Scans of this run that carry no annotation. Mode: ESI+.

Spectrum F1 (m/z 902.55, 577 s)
565.2446	100
503.2459	81
537.2508	75
538.2575	68
519.2400	33
547.2343	33
521.2569	30
535.2355	23
491.2002	19
536.2413	16
564.2329	16
607.2550	16
501.2318	16
563.2284	16
475.2076	15
492.2090	14
625.2654	13
529.2231	13
566.2477	12
465.2275	10
517.2253	10
520.2456	10
518.2288	10
493.2554	10
69.0704	9
581.2791	9
476.2144	8
623.2473	7

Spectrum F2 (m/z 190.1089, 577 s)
149.0820	100
148.0870	91
190.1082	80
107.0608	52
150.0903	45
80.0500	33
163.0981	31
122.0716	30
173.0820	25
108.0563	24
67.0297	21
66.0345	17
110.0718	17
111.0796	15
147.0667	13
109.0764	13
81.0453	12
167.0067	12
124.0871	10
95.0607	9
123.0667	8
68.0501	8
174.1025	7
83.0608	7
136.0872	7
108.0632	4
134.0714	4
162.1026	4

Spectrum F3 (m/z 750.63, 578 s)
750.6327	100
260.2388	1
465.3568	1
311.2937	1
185.1541	1

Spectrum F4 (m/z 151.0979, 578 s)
151.0977	100
111.0794	78
110.0716	50
124.0870	17
109.0765	15
69.0453	12
134.0713	12
68.0501	10
83.0609	10
67.0297	9
84.0562	8
82.0656	5
135.0918	5
122.0714	5
68.0331	4
123.0918	4
95.0609	4
97.0765	4
93.0452	3
107.0606	3
81.0452	3
112.0828	2
59.0612	2
85.0764	2
58.0658	2
70.0658	2
108.0563	2
56.0501	2

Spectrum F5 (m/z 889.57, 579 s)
532.2426	100
531.2395	54
560.2371	53
516.2476	35
504.2477	35
592.2635	31
533.2459	31
550.2526	29
559.2341	26
486.2394	25
503.2439	24
515.2432	23
549.2479	22
485.2334	18
561.2404	18
591.2598	16
610.2740	14
522.2625	13
551.2575	13
476.2117	12
505.2535	11
593.2664	11
517.2522	11
542.2277	9
460.2215	8
477.2166	8
609.2692	8
521.2601	7

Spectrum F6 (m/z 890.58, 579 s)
533.2457	100
532.2424	95
561.2404	56
560.2368	49
516.2473	39
504.2478	39
531.2394	36
593.2667	36
505.2513	32
550.2525	31
551.2568	31
517.2505	29
592.2632	27
486.2389	26
487.2461	23
515.2424	20
503.2419	19
534.2495	19
549.2460	17
611.2764	17
559.2338	16
610.2742	15
522.2628	14
562.2441	13
523.2654	12
476.2122	12
485.2333	12
552.2616	11

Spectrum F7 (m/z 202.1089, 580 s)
161.0822	100
120.0558	18
202.1090	18
93.0452	6
79.0297	5
162.0872	5
134.0715	5
179.0930	4
119.0606	4
121.0642	4
175.0976	4
95.0608	3
102.0919	2
68.0502	2
114.9563	2

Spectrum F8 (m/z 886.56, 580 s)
531.2391	100
559.2336	53
503.2441	48
591.2599	35
515.2440	31
549.2495	31
485.2336	23
547.2333	21
609.2703	17
548.2402	14
521.2593	14
475.2105	13
541.2230	9
459.2159	7
579.2607	6
607.2552	6
477.2250	6
502.2356	6
486.2026	6
513.2286	6
504.2518	5
550.2570	5
536.2407	4
501.2292	4
608.2609	4
577.2437	4
69.0705	4
492.2549	3

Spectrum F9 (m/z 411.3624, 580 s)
411.3620	100
81.0704	55
83.0861	51
95.0859	41
69.0705	37
97.0652	31
161.0961	30
135.1169	29
71.0862	27
163.1481	26
175.1116	24
109.1015	23
57.0706	23
121.1014	19
109.0652	19
275.2731	19
107.0858	18
85.1017	18
149.1325	18
97.1016	15
123.1171	15
55.0549	14
163.1119	14
93.0702	14
149.0960	12
177.1637	12
111.1170	9
157.1013	9

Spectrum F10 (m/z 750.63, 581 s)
750.6341	100
465.3553	2
87.0922	1
260.2383	1
95.0861	1
109.1013	1

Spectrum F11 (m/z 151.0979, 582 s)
151.0979	100
111.0796	77
110.0717	45
124.0872	16
109.0766	15
134.0714	12
68.0502	10
69.0454	9
83.0610	9
67.0298	7
84.0563	6
82.0657	5
95.0608	4
122.0717	4
135.0919	4
97.0765	4
93.0453	3
56.0502	3
68.0331	3
81.0454	3
94.0656	3
107.0608	2
123.0917	2
58.0659	2
59.0611	2
70.0659	2
108.0564	2
85.0765	2

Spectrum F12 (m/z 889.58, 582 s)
532.2425	100
560.2372	56
531.2394	50
504.2481	44
550.2532	44
592.2636	40
516.2477	34
533.2460	31
503.2437	30
549.2480	28
559.2337	27
610.2738	27
486.2397	23
515.2437	22
551.2578	18
591.2593	18
522.2625	18
561.2406	17
476.2127	16
609.2700	16
485.2334	15
593.2671	15
505.2526	13
521.2585	12
611.2775	10
477.2165	10
517.2502	9
542.2276	9

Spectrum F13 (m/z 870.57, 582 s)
533.2551	100
593.2761	91
592.2682	36
459.2177	18
519.2391	10
531.2397	9
460.2245	9
532.2452	6
492.2523	4
461.2331	4
591.2607	4
577.2438	3
520.2438	3
505.2195	3
560.2411	2
491.2458	2

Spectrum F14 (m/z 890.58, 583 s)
532.2429	100
533.2460	95
550.2527	58
551.2570	57
504.2483	56
561.2408	54
560.2374	52
505.2516	47
593.2665	44
610.2734	42
611.2769	41
516.2476	35
592.2636	35
531.2391	32
517.2512	30
549.2476	28
486.2401	25
503.2434	24
522.2625	24
523.2665	23
534.2493	22
476.2131	21
487.2457	20
477.2178	19
552.2616	19
515.2422	18
559.2328	17
562.2433	14

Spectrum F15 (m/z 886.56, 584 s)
531.2393	100
503.2446	68
549.2498	62
559.2339	55
609.2706	50
591.2602	49
515.2444	33
521.2593	28
547.2339	27
548.2404	23
475.2108	21
485.2339	21
550.2571	13
608.2621	12
477.2247	10
502.2360	9
577.2442	9
607.2546	8
541.2235	8
536.2408	8
535.2294	8
459.2159	7
563.2656	7
579.2615	6
504.2539	6
486.2031	6
492.2553	6
513.2284	6

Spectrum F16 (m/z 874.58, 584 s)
594.2780	100
595.2819	95
534.2580	89
535.2612	86
593.2737	40
533.2546	30
596.2848	25
536.2635	18
461.2264	14
460.2219	13
462.2328	7
592.2676	6
521.2464	4
520.2422	4
459.2179	4
493.2556	4
311.2936	3
492.2511	3
494.2555	3
463.2435	3
562.2505	2
522.2502	2
507.2239	2
519.2348	2
579.2500	2
506.2212	2

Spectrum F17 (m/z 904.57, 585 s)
565.2460	100
538.2590	93
519.2423	90
537.2546	86
531.2411	78
503.2471	75
520.2459	74
533.2578	71
566.2516	71
592.2698	68
547.2363	58
459.2201	55
460.2245	53
89.0605	50
504.2541	48
521.2580	47
532.2460	45
593.2720	40
539.2635	35
548.2369	34
534.2647	33
591.2656	29
625.2645	28
492.2115	27
607.2560	26
491.2094	25
71.0864	25
505.2263	25

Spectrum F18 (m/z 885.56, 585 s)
547.2355	100
503.2465	62
607.2569	34
549.2515	23
579.2626	21
548.2415	21
501.2311	18
608.2642	16
475.2099	14
534.2265	10
519.2433	8
502.2412	8
521.2618	8
606.2485	8
535.2282	8
491.2035	6
520.2505	6
575.2319	5
546.2281	5
487.2125	5
531.2440	5
477.2250	4
529.2238	4
504.2537	4
446.2530	4
533.2158	4
476.2229	3
589.2469	3

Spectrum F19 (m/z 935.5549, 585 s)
565.2461	100
519.2444	53
491.2042	43
551.2310	42
623.2540	37
563.2303	32
503.2532	30
537.2200	27
564.2374	27
492.2144	25
493.2244	23
535.2378	22
501.2344	21
521.2225	18
595.2582	17
566.2512	17
552.2322	17
550.2256	15
69.0709	15
624.2558	15
253.1349	15
83.0864	14
517.2253	14
536.2353	14
547.2336	14
267.1509	13
581.2401	13
609.2347	13

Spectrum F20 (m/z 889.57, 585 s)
532.2426	100
550.2534	86
610.2739	75
504.2484	71
560.2371	58
549.2484	57
592.2635	54
531.2393	54
503.2439	48
551.2584	40
609.2697	38
522.2620	36
516.2478	33
559.2337	32
533.2465	30
476.2139	28
591.2599	25
611.2773	25
515.2434	23
505.2546	21
486.2397	20
593.2665	20
521.2600	19
477.2202	18
561.2409	18
475.2104	16
485.2325	15
478.2290	14

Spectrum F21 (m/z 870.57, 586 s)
533.2546	100
593.2756	90
592.2677	33
459.2174	17
519.2384	9
531.2391	8
460.2242	7
532.2453	5
492.2520	4
461.2324	3
591.2594	3
577.2444	3
505.2197	3
560.2411	2
520.2443	2
491.2455	2

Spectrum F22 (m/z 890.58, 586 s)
550.2523	100
532.2421	97
551.2560	93
533.2452	93
504.2473	82
611.2764	77
610.2728	73
505.2517	65
593.2663	63
561.2399	59
560.2366	55
592.2632	48
549.2471	41
503.2432	39
522.2613	38
523.2651	35
516.2466	34
477.2178	33
476.2141	31
552.2611	31
531.2382	31
517.2504	30
609.2688	21
515.2412	21
534.2482	20
486.2376	20
478.2249	19
559.2331	19

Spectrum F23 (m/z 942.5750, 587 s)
592.2684	100
608.2612	99
547.2339	96
531.2395	89
519.2429	85
459.2172	73
533.2583	70
579.2195	69
535.2339	67
607.2540	55
475.2111	51
591.2620	49
460.2238	46
503.2489	41
549.2512	40
532.2453	35
548.2357	35
520.2481	34
563.2281	30
565.2452	29
609.2670	28
593.2591	27
505.2216	26
492.2603	24
501.2281	23
575.2295	19
581.2428	17
536.2386	17

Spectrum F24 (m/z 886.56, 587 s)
531.2401	100
549.2506	91
503.2456	89
609.2715	81
591.2611	61
559.2349	59
521.2605	39
515.2452	33
475.2122	31
548.2416	31
547.2343	29
550.2578	20
485.2346	20
608.2637	18
577.2457	15
477.2257	14
535.2324	14
563.2664	12
536.2425	11
607.2558	10
502.2382	9
541.2242	8
517.2234	8
476.2126	8
459.2175	8
420.2311	7
69.0706	7
492.2555	7

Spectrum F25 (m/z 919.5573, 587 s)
608.2634	100
607.2564	83
549.2523	78
547.2351	75
535.2371	55
475.2130	42
548.2429	38
579.2640	33
519.2433	29
581.2402	27
641.2612	23
575.2297	22
609.2678	20
550.2594	19
69.0707	19
267.1499	18
503.2402	18
536.2426	18
565.2476	18
593.2396	17
477.2300	17
613.2673	17
476.2215	16
623.2525	16
563.2234	15
239.1539	15
580.2674	14
521.2200	14

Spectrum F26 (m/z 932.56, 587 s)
547.2353	100
548.2390	56
565.2452	52
537.2522	46
607.2562	45
503.2491	42
575.2292	33
566.2490	29
593.2401	29
519.2415	29
625.2669	29
538.2567	28
597.2722	26
608.2585	26
504.2516	25
501.2314	22
531.2419	20
576.2332	18
520.2490	18
549.2479	18
626.2700	17
594.2438	17
635.2516	16
579.2659	15
491.2023	14
502.2409	14
581.2404	14
582.2429	14

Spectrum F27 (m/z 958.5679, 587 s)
547.2352	100
608.2646	82
565.2455	77
607.2565	69
549.2522	67
563.2299	59
535.2414	56
519.2445	46
475.2130	43
623.2495	43
593.2577	43
581.2417	39
564.2357	35
595.2612	31
551.2266	31
69.0708	29
592.2719	28
591.2169	27
624.2515	27
491.2050	27
575.2279	27
548.2399	25
536.2419	25
503.2433	25
533.2427	24
579.2640	24
501.2342	23
253.1336	22

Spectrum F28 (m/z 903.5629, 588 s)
519.2418	100
592.2696	91
531.2413	90
565.2448	85
533.2578	73
537.2542	59
459.2190	58
597.2718	48
625.2642	46
520.2470	44
566.2487	40
591.2610	38
547.2372	37
460.2263	32
505.2238	31
503.2511	30
593.2587	29
491.1969	28
532.2484	27
564.2367	24
492.2112	23
582.2455	20
534.2647	20
538.2598	20
607.2559	19
567.2198	19
575.2288	17
581.2402	17

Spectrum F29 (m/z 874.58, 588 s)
594.2789	100
595.2826	95
534.2586	88
535.2618	87
593.2745	41
533.2554	30
596.2853	23
536.2647	20
461.2267	14
460.2218	12
462.2339	9
459.2189	6
592.2682	6
520.2427	5
521.2477	5
493.2570	4
463.2363	3
579.2496	3
492.2520	2
562.2526	2
494.2560	2
507.2263	2
522.2514	2
506.2206	2

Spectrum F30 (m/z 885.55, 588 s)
547.2346	100
503.2458	61
607.2558	36
549.2509	27
608.2631	21
548.2403	21
579.2625	19
501.2303	17
475.2090	17
519.2429	11
535.2274	10
534.2253	10
606.2488	8
502.2412	8
521.2502	7
575.2292	7
520.2491	6
491.2028	6
546.2277	6
477.2238	6
533.2178	6
531.2422	5
446.2504	5
504.2518	5
529.2239	5
487.2123	5
69.0707	5
476.2101	4

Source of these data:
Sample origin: Euphorbiaceae
Instrument: Q-Exactive Plus
Preparation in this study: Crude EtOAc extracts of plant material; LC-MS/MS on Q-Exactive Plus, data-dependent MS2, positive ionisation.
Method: Q-Exactive Plus, ddMS2, positive mode
Material: plant crude extract
Setting: New Caledonia
Extract: ethyl acetate
Title: New Caledonian Euphorbiaceae part2
Repository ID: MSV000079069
